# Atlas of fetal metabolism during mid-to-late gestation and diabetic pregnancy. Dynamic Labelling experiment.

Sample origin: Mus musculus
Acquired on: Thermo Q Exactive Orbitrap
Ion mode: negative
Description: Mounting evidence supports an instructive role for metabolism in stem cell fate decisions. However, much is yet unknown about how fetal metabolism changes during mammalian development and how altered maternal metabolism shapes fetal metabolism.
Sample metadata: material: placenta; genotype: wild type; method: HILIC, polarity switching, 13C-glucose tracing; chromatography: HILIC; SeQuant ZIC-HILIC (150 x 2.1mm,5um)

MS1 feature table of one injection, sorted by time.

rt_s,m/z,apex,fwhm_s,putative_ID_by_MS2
96,485.2807,1.8e7,12,
99,283.2632,1.1e7,12,
99,303.2318,2.2e6,9,
99,327.2316,1.7e6,9,
99,311.1677,6.3e5,12,
99,325.1832,4.8e5,12,
99,297.2788,4.7e5,9,
99,885.5470,3.5e5,15,
99,367.3565,3.4e5,9,
99,265.1470,3.4e5,15,
102,227.2004,6.9e8,12,
102,255.2319,2.7e7,12,
102,281.2476,4.6e6,12,
102,213.1848,2.9e6,9,
102,279.2319,2.8e6,12,
102,241.2162,2.4e6,12,
102,447.1325,1.5e6,12,
102,269.2477,9.8e5,12,
102,253.2159,7.9e5,12,
102,392.2098,6.9e5,12,
102,225.1854,3.6e5,9,
102,269.2111,3.6e5,12,
105,199.1690,5.9e6,12,
105,185.1533,3.4e6,9,
105,293.1749,1.1e6,12,
105,309.1698,7.7e5,12,
105,346.1758,6.3e5,12,
105,842.5526,5.3e5,12,
105,241.1800,5.2e5,12,
105,408.2047,4.9e5,9,
105,390.1942,4.5e5,12,
105,186.1123,3.4e5,15,
105,818.5527,3.1e5,12,
105,406.1889,2.6e5,12,
108,280.2636,6.2e7,12,
108,278.2480,7.8e6,12,
108,254.2480,4.3e6,12,
108,171.1376,3.2e6,12,
108,282.2793,2.0e6,12,
108,292.2273,1.2e6,12,
108,287.1855,8.0e5,9,
108,763.5582,6.5e5,13,
108,294.2427,5.0e5,13,
108,213.1485,4.9e5,18,
108,205.1585,3.3e5,15,
108,243.1953,3.0e5,9,
111,157.1220,5.0e6,13,
111,314.2692,4.4e6,13,
111,312.2535,3.9e6,13,
111,201.0215,1.2e6,13,
111,619.2867,1.0e6,13,LPI 20:4; C29H49O12P [M-H]-
111,310.2379,7.7e5,13,
111,308.2222,5.9e5,13,
111,480.3079,5.5e5,10,
111,326.2326,5.5e5,16,
111,135.0436,5.1e5,13,
111,173.1169,3.3e5,10,
111,199.1327,2.9e5,19,
111,165.0394,2.8e5,13,
111,213.1119,2.6e5,16,
111,306.2066,2.5e5,13,
114,584.3549,3.9e6,13,
114,199.0058,3.5e6,13,
114,143.1063,3.3e6,13,
114,328.2483,2.8e6,13,
114,604.3235,8.6e5,13,
114,436.2818,5.4e5,13,
114,159.1012,4.4e5,10,
114,364.2248,4.3e5,13,
114,343.1901,3.3e5,16,
114,257.1750,2.5e5,13,
117,556.3235,7.0e6,10,
117,239.1756,4.0e6,10,
117,409.2347,2.8e6,10,
117,361.2009,2.4e6,13,C21H29O5-
117,129.0907,1.4e6,10,
117,170.1172,6.5e5,19,
117,345.2058,4.2e5,13,
117,225.1848,3.6e5,16,
117,245.1384,3.3e5,10,
117,185.1170,2.7e5,16,
120,129.0543,3.4e6,9,
120,514.2822,1.1e6,10,
120,171.1013,8.8e5,16,
120,187.0057,8.2e5,10,
120,187.1327,5.3e5,16,
120,215.0913,3.8e5,13,
120,157.0856,2.8e5,16,
124,199.1440,8.8e6,13,
124,186.1123,5.3e6,13,
124,181.1334,4.1e6,10,
124,201.1232,1.9e6,10,
124,131.0699,1.5e6,10,
124,202.1072,1.1e6,13,
124,216.1229,7.1e5,10,
124,115.0750,6.7e5,13,
124,200.1280,6.3e5,13,
124,172.0965,6.2e5,10,
124,247.1112,5.8e5,10,
124,236.0917,4.5e5,10,
124,229.1434,3.5e5,13,
124,205.1173,3.4e5,10,
124,483.1145,3.1e5,13,
124,242.1388,2.9e5,13,
124,243.1592,2.7e5,13,
124,171.0649,2.6e5,13,
127,112.9841,5.6e5,13,
133,172.9900,8.1e6,12,
136,148.9995,4.1e5,13,
143,121.0281,8.9e6,13,
143,139.0056,3.8e5,67,
143,134.0458,3.5e5,26,
149,117.0543,9.7e5,45,
149,188.9850,5.2e5,13,
159,94.9792,1.5e6,69,
162,194.0116,6.4e5,32,
162,210.0066,3.9e5,29,
181,83.0237,2.5e5,19,
188,103.0386,1.3e6,32,
188,204.0654,9.5e5,19,
191,217.1183,4.1e5,39,
194,172.0966,5.3e5,68,
197,94.9792,1.5e6,39,
197,111.0186,1.5e6,19,
200,212.0012,2.8e6,16,
204,189.0327,6.9e5,39,
204,87.0073,2.8e5,29,
207,155.0448,3.1e5,39,
213,89.0230,7.7e5,13,
213,110.9743,7.3e5,16,
217,218.1023,2.7e6,58,
217,189.0028,9.2e5,16,
217,117.0179,4.2e5,22,
217,134.0458,2.8e5,41,
223,166.0167,5.7e6,29,
223,92.0331,1.2e6,9,
223,130.0495,3.7e5,45,
226,90.0263,8.3e5,9,
229,196.0273,8.0e5,29,
229,190.0708,4.9e5,42,
229,112.0502,3.0e5,25,
232,181.0493,2.1e6,22,
232,82.9527,3.4e5,13,
236,89.0229,6.7e7,13,
236,92.0329,3.2e7,16,
236,258.9201,2.6e5,144,
239,111.0185,4.2e5,26,
245,187.0406,1.1e7,26,
245,190.0507,9.3e6,26,C10H8NO3-
245,164.0703,6.7e6,23,
245,186.0442,3.0e6,26,
245,188.0440,2.8e6,26,
245,189.0473,2.1e6,26,
245,189.0543,2.1e6,26,
245,193.0608,1.7e6,26,
245,270.9746,8.3e5,26,
245,147.0437,5.0e5,23,
245,192.0641,3.5e5,26,
245,115.0190,3.4e5,26,
245,273.9847,3.0e5,26,
248,89.0229,1.8e8,23,
248,92.0330,8.7e7,22,
248,90.0263,2.5e7,22,
248,87.0074,7.0e5,26,
252,89.0257,1.4e6,26,
255,89.0260,1.1e6,16,
255,89.0204,9.9e5,22,
255,188.0505,5.0e5,26,
255,89.0271,3.5e5,22,
258,89.0229,1.5e8,13,
258,135.0297,2.6e6,22,
258,221.0111,9.6e5,22,
258,224.0212,6.2e5,25,
261,317.1243,4.1e5,29,
264,152.0008,3.1e6,22,
264,193.0704,1.5e6,25,
264,217.0818,9.4e5,32,
264,226.0821,4.0e5,32,
264,220.0919,3.3e5,32,
264,142.0859,2.7e5,32,
274,130.0858,2.2e7,35,
274,144.0440,2.5e5,19,
274,207.0763,2.5e5,19,
277,196.0715,4.0e5,28,
280,128.0339,1.4e7,16,
280,160.0601,1.5e6,16,
280,159.0761,7.6e5,19,
280,111.0186,4.9e5,19,
283,184.0966,2.1e6,22,
283,202.1072,2.8e5,47,
286,267.0727,4.8e6,28,
286,169.0969,1.9e6,31,
286,102.0546,3.0e5,35,
290,116.0702,1.4e7,28,
290,178.0708,1.9e6,28,
293,148.0423,8.9e6,19,
293,146.0444,5.5e6,22,
293,116.0339,8.8e5,22,
293,187.0711,4.6e5,31,
293,189.0867,4.4e5,28,
293,74.0233,4.3e5,25,
299,94.9792,2.1e6,108,
299,189.0392,1.1e6,19,
299,173.0806,5.2e5,22,
302,203.0814,4.7e6,16,
302,124.9900,3.2e6,16,
305,225.0634,3.4e5,16,
312,163.0599,1.0e6,24,
312,172.9566,4.3e5,56,
312,154.9460,3.0e5,53,
315,129.0179,4.6e6,20,
315,191.0185,3.1e6,17,
315,372.9694,9.1e5,20,
315,294.9925,6.8e5,23,
322,151.0247,5.9e6,20,
322,166.0530,4.1e6,95,
326,243.0613,1.2e6,23,
326,171.0650,7.5e5,30,
326,127.0750,4.0e5,33,
329,116.0702,1.1e7,13,
329,152.9944,9.3e5,17,
335,187.0963,1.7e6,36,
339,237.0428,3.6e5,22,
342,105.0179,3.2e5,16,
345,216.0979,3.0e5,23,
348,282.0836,1.2e6,19,
348,168.0765,3.5e5,19,
348,170.9955,3.5e5,45,
351,114.0546,8.6e6,22,
351,300.0385,2.4e6,35,
351,151.0598,5.3e5,22,
351,226.9953,5.3e5,25,
351,175.0711,5.1e5,22,
351,88.0390,4.6e5,22,
351,202.0474,3.7e5,16,
351,259.1291,3.1e5,49,
351,196.0273,2.6e5,32,
355,101.0230,1.1e6,9,
355,383.1213,5.8e5,12,
355,187.1075,4.8e5,19,
355,391.1533,4.1e5,16,
355,205.0818,3.3e5,22,
355,354.0307,2.6e5,12,
358,180.0653,7.6e6,16,
358,341.1705,1.2e6,13,
358,295.0832,3.2e5,13,
364,139.0419,6.3e5,17,
364,138.0385,4.7e5,17,
367,94.9792,2.4e6,48,
369,169.0969,1.3e6,20,
369,584.3380,3.4e5,20,
369,133.0128,2.6e5,29,
372,101.0230,1.5e7,20,
372,222.0973,5.3e6,20,
372,262.1288,3.8e6,20,
372,173.0078,3.4e6,20,
372,164.0373,1.3e6,11,
372,73.0281,1.3e6,20,
372,160.0965,1.0e6,20,
372,544.3068,9.0e5,20,
372,111.0186,8.7e5,20,
372,287.0512,7.3e5,20,
372,83.0124,6.0e5,20,
372,71.0124,4.3e5,23,
372,103.0022,4.0e5,17,
372,542.3275,3.7e5,20,
372,163.0234,3.7e5,17,
372,423.2334,3.6e5,17,
372,80.9154,3.2e5,14,
372,78.9175,2.9e5,11,
375,173.0918,3.5e6,14,
375,158.1173,3.2e6,23,
375,99.0437,8.4e5,23,
375,220.1179,3.1e5,23,
375,128.0702,2.5e5,23,
378,167.0197,1.4e7,9,
378,142.9972,1.8e6,27,
378,165.0391,1.2e6,27,
378,144.1016,4.2e5,23,
381,279.0520,3.3e6,12,
381,146.0808,2.9e6,17,
381,196.0733,1.9e6,15,
381,278.0557,8.3e5,12,
381,323.0780,4.8e5,15,
381,102.0546,2.8e5,24,
381,518.2831,2.7e5,15,
384,167.0197,3.3e7,9,
384,135.0284,2.3e7,15,
384,335.0487,1.3e6,12,
384,325.0936,1.0e6,12,
384,211.0002,8.0e5,15,
384,168.0171,4.1e5,19,
384,75.0073,3.8e5,21,
384,194.0941,2.7e5,12,
384,324.0975,2.5e5,12,
387,245.0423,5.7e6,16,
387,89.0230,2.3e6,47,
387,173.0806,1.6e6,15,
387,174.0395,8.2e5,16,
387,99.0073,6.8e5,19,
387,239.0026,6.3e5,13,
387,208.9847,5.3e5,25,
387,226.0113,3.8e5,16,
387,149.0441,3.2e5,15,
387,117.0179,3.1e5,19,
387,96.9684,2.9e5,19,
390,157.0354,4.2e6,13,
390,226.9954,4.1e6,16,
390,129.0179,2.4e6,19,
390,145.0128,2.3e6,16,
390,217.0473,1.9e6,13,
390,246.0562,1.1e6,16,
390,300.0385,1.0e6,26,
390,179.0548,9.7e5,16,
390,92.9266,7.1e5,13,
390,208.9335,6.9e5,13,
390,258.9202,6.7e5,13,
390,114.0295,6.0e5,13,
390,196.0638,5.8e5,16,
390,111.0074,5.3e5,26,
390,285.0447,5.2e5,13,
390,312.9074,5.0e5,13,
390,94.9236,4.9e5,13,
390,276.9307,4.7e5,13,
390,330.9179,4.0e5,13,
390,87.0073,3.8e5,19,
390,223.0674,3.6e5,13,
390,85.0281,3.5e5,19,
390,232.9236,3.3e5,13,
390,210.9305,2.8e5,13,
390,193.0122,2.6e5,13,
394,181.0705,1.3e6,19,
394,139.9831,5.0e5,17,
394,187.0906,2.7e5,19,
400,166.0530,2.8e6,44,
400,181.0276,5.5e5,20,
403,242.0331,2.4e6,13,
403,280.1030,4.3e5,13,
403,170.9955,4.0e5,41,
403,286.1232,2.8e5,13,
406,118.0496,9.6e6,16,
406,290.0874,1.7e6,13,
406,87.0073,1.5e6,19,
406,449.1376,5.1e5,16,
406,119.0335,4.0e5,19,
406,259.0904,3.4e5,13,
406,189.0029,3.0e5,22,
406,74.0232,2.8e5,13,
406,298.1135,2.7e5,19,
410,308.0978,3.0e7,16,
410,399.0936,8.3e6,9,
410,617.2026,3.5e6,13,
410,398.0974,2.2e6,9,
410,512.1408,2.1e6,13,
410,299.0238,1.2e6,16,
410,504.1554,9.8e5,13,
410,170.0445,9.8e5,16,
410,443.1197,8.3e5,13,
410,639.1845,7.8e5,13,
410,322.0940,6.2e5,13,
410,377.0008,6.0e5,16,
410,511.1445,5.1e5,13,
410,205.0705,5.1e5,25,
410,625.1885,4.5e5,13,
410,395.0624,3.9e5,16,
410,500.1242,3.6e5,16,
410,298.0276,2.9e5,16,
410,496.1461,2.8e5,19,
410,220.0816,2.6e5,16,
410,330.0797,2.6e5,16,
410,311.1074,2.5e5,16,
410,413.0731,2.5e5,13,
410,519.1845,2.5e5,16,
413,195.0497,8.5e7,16,
413,383.0987,3.4e6,16,
413,389.1191,2.5e6,16,
413,177.0392,1.6e6,16,
413,201.0699,1.4e6,16,
413,198.0599,1.1e6,16,
413,382.1027,8.9e5,16,
413,386.1086,7.6e5,16,
413,388.1241,5.9e5,16,
413,211.0003,2.9e5,13,
416,154.0608,1.9e7,15,
416,331.0708,5.6e6,13,
416,165.0391,2.0e6,15,
416,272.0881,1.2e6,13,
416,288.1193,6.2e5,13,
416,176.0427,2.8e5,13,
419,124.0057,3.6e7,13,
419,94.9792,2.6e6,31,
419,88.0389,2.5e6,10,
419,215.0316,1.2e6,15,
419,221.0517,7.7e5,15,
419,137.0342,3.5e5,13,
419,217.0286,3.5e5,15,
419,216.0351,3.1e5,15,
419,223.0488,2.7e5,15,
419,456.0849,2.6e5,22,
419,79.9554,2.6e5,25,
